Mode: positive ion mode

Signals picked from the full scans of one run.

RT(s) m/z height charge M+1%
651 112.519 1.8e1 - -
652 186.961 6.9e1 - -
654 184.987 4.2e1 - -
655 128.953 5.7e1 - -
655 130.969 4.1e1 - -
656 140.996 2.1e1 - -
657 143.961 4.1e1 - -
657 111.984 2.2e1 - -
658 349.135 2.5e1 - -
658 1046.561 2.1e1 - -
658 1017.538 2.0e1 1 60
658 351.148 4.8e1 - -
658 649.206 1.9e1 - -
659 651.211 1.8e1 - -
659 348.143 4.6e1 - -
659 333.136 3.3e1 - -
659 259.208 2.2e1 - -
660 595.292 7.1e1 - -
660 331.140 3.8e1 - -
660 330.126 3.1e1 - -
660 648.200 2.8e1 - -
660 169.977 2.2e1 - -
660 618.274 1.8e1 - -
660 184.984 3.5e1 - -
660 335.260 3.4e1 - -
660 335.132 2.0e1 - -
661 1016.528 3.1e1 - -
661 617.273 4.5e1 - -
661 145.949 2.6e1 - -
661 775.424 1.9e1 - -
661 140.963 1.7e1 - -
662 139.991 3.9e1 - -
663 432.881 1.8e1 - -
663 141.960 7.5e1 - -
663 241.885 4.1e1 - -
664 351.155 2.6e1 - -
664 111.980 2.5e1 - -
664 494.324 5.0e1 - -
664 184.985 3.7e1 - -
664 243.890 2.0e1 - -
664 117.960 2.0e1 - -
665 112.515 1.8e1 - -
665 115.965 3.0e1 - -
665 696.409 1.6e1 - -
666 701.376 3.6e1 - -
667 112.959 1.6e1 - -
668 558.171 4.3e1 - -
668 561.172 2.6e1 - -
668 156.974 1.7e1 - -
668 487.242 7.0e1 - -
669 559.183 4.7e1 - -
669 110.018 4.0e1 - -
669 282.909 1.6e1 - -
671 165.988 1.7e1 - -
672 291.197 7.9e1 1 23
673 291.194 8.6e1 1 21
673 276.165 1.9e1 - -
673 139.988 5.7e1 - -
673 338.273 1.7e1 - -
674 337.275 7.5e1 - -
674 130.968 3.5e1 - -
674 143.957 3.5e1 - -
674 112.516 2.0e1 - -
674 534.205 1.7e1 - -
675 140.997 2.2e1 - -
675 243.881 2.0e1 - -
675 101.069 1.7e1 - -
676 494.316 2.6e1 - -
676 1014.795 3.5e1 - -
677 240.103 4.2e1 - -
677 1353.084 2.8e1 - -
677 278.627 2.0e1 - -
677 452.244 5.4e1 - -
677 619.247 3.7e1 - -
677 1014.811 2.9e1 2 73
678 635.205 7.3e1 - -
678 412.215 3.5e1 - -
678 288.634 2.5e1 - -
678 596.303 2.4e1 - -
678 111.979 2.3e1 - -
678 619.259 4.5e1 - -
678 561.271 3.6e1 - -
678 1015.055 2.6e1 - -
678 140.994 2.4e1 - -
678 1357.733 1.6e1 - -
679 632.198 5.1e1 - -
679 1352.395 2.7e1 - -
679 169.982 1.8e1 - -
680 141.962 6.0e1 - -
680 112.959 1.8e1 - -
681 440.286 2.8e1 - -
681 184.981 3.3e1 - -
681 703.389 1.8e1 - -
681 262.227 1.8e1 - -
682 261.221 5.6e1 - -
682 186.955 5.5e1 - -
682 568.236 5.2e1 - -
682 571.248 2.5e1 - -
682 544.263 2.1e1 - -
683 115.967 2.7e1 - -
